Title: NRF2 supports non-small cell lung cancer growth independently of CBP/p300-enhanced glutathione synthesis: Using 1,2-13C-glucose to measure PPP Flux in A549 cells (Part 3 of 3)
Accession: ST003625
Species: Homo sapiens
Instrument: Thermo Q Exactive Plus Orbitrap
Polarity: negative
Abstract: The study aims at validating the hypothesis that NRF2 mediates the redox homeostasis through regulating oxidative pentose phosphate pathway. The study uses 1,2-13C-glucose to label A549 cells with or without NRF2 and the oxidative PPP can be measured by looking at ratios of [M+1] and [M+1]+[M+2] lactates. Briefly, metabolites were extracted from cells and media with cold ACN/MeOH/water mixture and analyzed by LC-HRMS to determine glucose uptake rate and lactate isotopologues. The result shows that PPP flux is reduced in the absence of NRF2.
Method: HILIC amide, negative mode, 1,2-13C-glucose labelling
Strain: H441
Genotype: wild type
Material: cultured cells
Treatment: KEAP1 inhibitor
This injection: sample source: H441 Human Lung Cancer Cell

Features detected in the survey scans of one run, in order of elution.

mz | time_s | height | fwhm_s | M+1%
215.837 | 59 | 1.5e6 | 3 | -
207.865 | 59 | 1.1e6 | 4 | -
236.879 | 59 | 7.6e5 | 4 | -
241.217 | 59 | 7.1e5 | 3 | 14
294.800 | 59 | 7.1e5 | 3 | -
217.835 | 59 | 6.8e5 | 3 | -
224.027 | 59 | 5.7e5 | 2 | -
240.058 | 59 | 1.0e6 | 2 | 11
213.022 | 59 | 2.4e6 | 4 | 10
89.940 | 59 | 5.1e5 | 7 | -
65.013 | 59 | 2.4e6 | 3 | -
91.029 | 59 | 4.4e5 | 10 | -
269.049 | 60 | 2.9e5 | 4 | -
207.012 | 60 | 2.9e5 | 4 | -
181.991 | 60 | 4.3e5 | 6 | -
155.001 | 60 | 2.1e6 | 20 | -
445.200 | 60 | 1.4e6 | 2 | 25
448.174 | 60 | 6.6e5 | 2 | 22
431.184 | 60 | 6.2e5 | 2 | 26
305.082 | 60 | 3.2e5 | 2 | -
242.140 | 60 | 3.2e5 | 3 | -
421.155 | 60 | 6.1e5 | 2 | 24
199.170 | 60 | 5.2e5 | 17 | -
61.987 | 61 | 4.5e6 | 4 | -
127.000 | 61 | 1.2e6 | 14 | 5
148.905 | 61 | 4.9e5 | 1 | -
269.212 | 61 | 3.8e5 | 3 | 22
385.179 | 61 | 3.4e5 | 3 | 25
185.027 | 61 | 7.5e5 | 3 | -
135.970 | 61 | 7.3e5 | 8 | -
144.044 | 61 | 5.6e5 | 2 | -
283.985 | 61 | 3.9e5 | 2 | -
192.981 | 61 | 3.1e5 | 4 | -
165.040 | 61 | 3.3e6 | 2 | 5
119.975 | 61 | 1.5e6 | 3 | -
255.033 | 61 | 1.1e6 | 3 | -
225.062 | 61 | 7.8e5 | 2 | -
155.070 | 61 | 3.9e5 | 6 | -
166.040 | 61 | 3.8e5 | 2 | -
137.023 | 62 | 1.0e6 | 3 | -
269.139 | 62 | 6.8e5 | 4 | 16
115.075 | 62 | 1.7e6 | 3 | 8
159.065 | 62 | 7.0e5 | 5 | -
68.013 | 62 | 5.1e5 | 3 | -
135.044 | 62 | 2.9e5 | 3 | -
148.906 | 62 | 3.6e5 | 3 | -
82.953 | 63 | 1.6e6 | 2 | -
121.028 | 63 | 1.3e6 | 4 | 9
99.019 | 63 | 3.6e5 | 4 | -
248.080 | 63 | 3.3e5 | 3 | 35
447.134 | 63 | 2.9e6 | 3 | 21
293.176 | 63 | 2.3e6 | 2 | 17
347.044 | 63 | 4.1e5 | 4 | 55
248.846 | 63 | 3.4e5 | 7 | -
153.981 | 63 | 1.6e6 | 2 | -
124.990 | 64 | 3.1e6 | 4 | 2
174.022 | 64 | 2.2e6 | 3 | 8
82.953 | 64 | 2.0e6 | 3 | -
200.049 | 64 | 2.0e6 | 2 | 11
228.044 | 64 | 1.0e6 | 2 | 12
157.122 | 64 | 7.4e5 | 58 | -
143.107 | 64 | 7.3e5 | 13 | 10
205.159 | 64 | 3.1e5 | 6 | 21
549.075 | 65 | 4.0e6 | 4 | 33
65.013 | 65 | 2.6e6 | 4 | -
84.950 | 65 | 6.9e5 | 4 | -
96.959 | 65 | 4.6e5 | 4 | -
401.078 | 65 | 8.4e5 | 5 | 28
180.033 | 65 | 4.6e5 | 3 | -
531.153 | 65 | 4.3e5 | 4 | 24
61.987 | 65 | 4.6e6 | 1 | -
145.122 | 65 | 4.1e5 | 2 | -
194.082 | 65 | 3.9e5 | 2 | -
158.938 | 66 | 4.2e5 | 7 | -
134.894 | 66 | 2.7e6 | 2 | -
204.981 | 66 | 2.2e6 | 4 | 8
136.891 | 66 | 7.7e5 | 6 | -
143.070 | 66 | 5.6e5 | 5 | 12
135.894 | 66 | 3.2e5 | 5 | -
65.013 | 66 | 1.8e6 | 2 | -
534.128 | 66 | 4.4e5 | 2 | 18
249.100 | 66 | 3.5e5 | 10 | -
289.959 | 66 | 3.8e5 | 2 | -
110.975 | 67 | 1.2e6 | 5 | -
161.913 | 67 | 3.7e6 | 2 | -
125.899 | 67 | 5.2e5 | 7 | -
71.013 | 67 | 4.7e5 | 4 | -
243.899 | 67 | 3.3e5 | 2 | -
425.123 | 67 | 3.1e5 | 3 | -
116.933 | 67 | 2.9e6 | 3 | -
128.941 | 67 | 1.6e6 | 4 | -
129.018 | 67 | 8.0e5 | 4 | 7
291.040 | 67 | 4.6e5 | 3 | 14
404.240 | 67 | 4.4e5 | 2 | 25
248.894 | 67 | 4.1e5 | 2 | -
162.913 | 67 | 4.1e5 | 2 | -
115.919 | 67 | 4.0e5 | 2 | -
97.039 | 67 | 3.3e5 | 3 | -
403.189 | 67 | 3.1e5 | 3 | 26
85.028 | 67 | 2.9e5 | 5 | -
115.002 | 67 | 2.0e6 | 4 | -
130.938 | 67 | 4.8e5 | 4 | -
182.045 | 68 | 4.8e5 | 3 | 10
221.081 | 68 | 3.1e5 | 3 | -
560.876 | 68 | 1.1e6 | 4 | 8
353.049 | 68 | 8.8e5 | 2 | 21
253.144 | 68 | 6.1e5 | 2 | 20
200.129 | 68 | 4.4e5 | 3 | -
239.032 | 68 | 1.2e6 | 2 | 9
242.007 | 68 | 4.3e5 | 2 | -
339.904 | 69 | 3.0e6 | 6 | 4
774.544 | 69 | 3.7e5 | 3 | 42
844.608 | 69 | 4.5e5 | 2 | 48
248.844 | 69 | 3.3e5 | 3 | -
748.528 | 70 | 1.4e6 | 2 | 49
746.514 | 70 | 9.1e5 | 2 | 56
777.548 | 70 | 3.2e5 | 2 | -
65.013 | 70 | 1.3e6 | 1 | -
750.544 | 70 | 9.0e5 | 2 | 50
821.566 | 70 | 4.7e5 | 2 | 44
722.514 | 70 | 2.7e6 | 2 | 47
818.592 | 70 | 2.2e6 | 2 | 48
150.920 | 70 | 1.1e6 | 4 | -
816.577 | 70 | 3.5e5 | 2 | 49
63.991 | 70 | 7.3e5 | 6 | -
766.545 | 70 | 6.8e5 | 3 | -
412.247 | 70 | 5.9e5 | 2 | 26
764.522 | 70 | 4.3e5 | 2 | 41
349.251 | 70 | 3.7e5 | 3 | 17
62.984 | 70 | 3.6e5 | 6 | -
463.166 | 70 | 3.4e5 | 3 | 21
726.546 | 70 | 3.3e5 | 2 | 53
152.918 | 71 | 5.3e5 | 4 | -
116.933 | 71 | 1.7e6 | 1 | -
790.563 | 71 | 9.2e5 | 2 | 47
792.573 | 71 | 4.7e5 | 2 | 45
700.529 | 71 | 1.6e6 | 2 | 48
698.514 | 71 | 4.4e5 | 2 | 33
742.540 | 72 | 1.3e6 | 2 | 49
764.547 | 72 | 1.1e6 | 2 | 42
95.951 | 72 | 9.4e5 | 2 | -
744.554 | 72 | 7.2e5 | 3 | 33
125.899 | 72 | 7.1e5 | 1 | -
200.049 | 72 | 6.5e5 | 2 | 11
672.498 | 72 | 5.9e5 | 2 | 35
112.954 | 72 | 5.5e5 | 2 | -
263.045 | 72 | 5.3e5 | 2 | -
740.525 | 72 | 3.8e5 | 2 | 51
346.872 | 72 | 1.7e6 | 6 | -
768.557 | 72 | 3.2e5 | 3 | 69
716.524 | 73 | 1.6e6 | 2 | 44
348.869 | 73 | 1.4e6 | 4 | -
214.832 | 73 | 1.3e6 | 3 | -
714.509 | 73 | 9.8e5 | 2 | 48
223.798 | 73 | 3.1e5 | 3 | -
68.013 | 73 | 2.9e5 | 3 | -
212.834 | 73 | 1.1e6 | 6 | -
205.867 | 73 | 9.6e5 | 2 | -
688.493 | 73 | 6.4e5 | 1 | 48
216.830 | 73 | 5.5e5 | 3 | -
237.062 | 73 | 5.3e5 | 2 | -
736.514 | 73 | 4.0e5 | 2 | 52
185.118 | 73 | 3.1e5 | 11 | -
258.960 | 73 | 3.0e5 | 2 | -
285.126 | 73 | 3.4e6 | 2 | 16
348.122 | 73 | 1.0e6 | 2 | 17
265.075 | 73 | 7.7e5 | 3 | 10
171.102 | 73 | 6.7e5 | 4 | 10
154.993 | 73 | 4.6e5 | 4 | -
65.013 | 73 | 1.8e6 | 2 | -
267.091 | 73 | 8.0e5 | 3 | 10
94.994 | 73 | 4.2e5 | 2 | -
301.121 | 73 | 3.0e5 | 3 | -
396.087 | 74 | 2.9e6 | 1 | 18
479.161 | 74 | 1.8e6 | 1 | 27
173.118 | 74 | 1.8e6 | 2 | 12
133.991 | 74 | 7.2e5 | 4 | -
215.014 | 74 | 3.5e5 | 3 | -
147.011 | 74 | 3.1e5 | 3 | -
885.550 | 74 | 1.7e6 | 2 | 52
289.102 | 74 | 1.4e6 | 2 | 19
242.176 | 74 | 1.1e6 | 2 | 15
857.519 | 74 | 7.5e5 | 2 | 53
788.545 | 74 | 5.7e5 | 2 | 59
498.290 | 74 | 3.2e5 | 1 | 30
115.039 | 74 | 4.8e6 | 4 | 5
528.273 | 74 | 5.6e5 | 2 | 32
760.514 | 74 | 4.9e5 | 2 | 44
747.566 | 74 | 4.1e5 | 2 | 47
835.533 | 74 | 3.1e5 | 2 | -
836.541 | 74 | 3.1e5 | 2 | 54
883.534 | 74 | 3.1e5 | 2 | 36
761.582 | 74 | 3.1e6 | 2 | 45
255.114 | 74 | 4.1e5 | 2 | 21
136.990 | 75 | 8.7e5 | 6 | -
582.378 | 75 | 3.6e5 | 2 | 27
370.108 | 75 | 1.5e6 | 2 | 20
123.055 | 75 | 3.7e5 | 35 | -
139.998 | 75 | 3.4e5 | 7 | -
134.894 | 75 | 3.9e6 | 1 | -
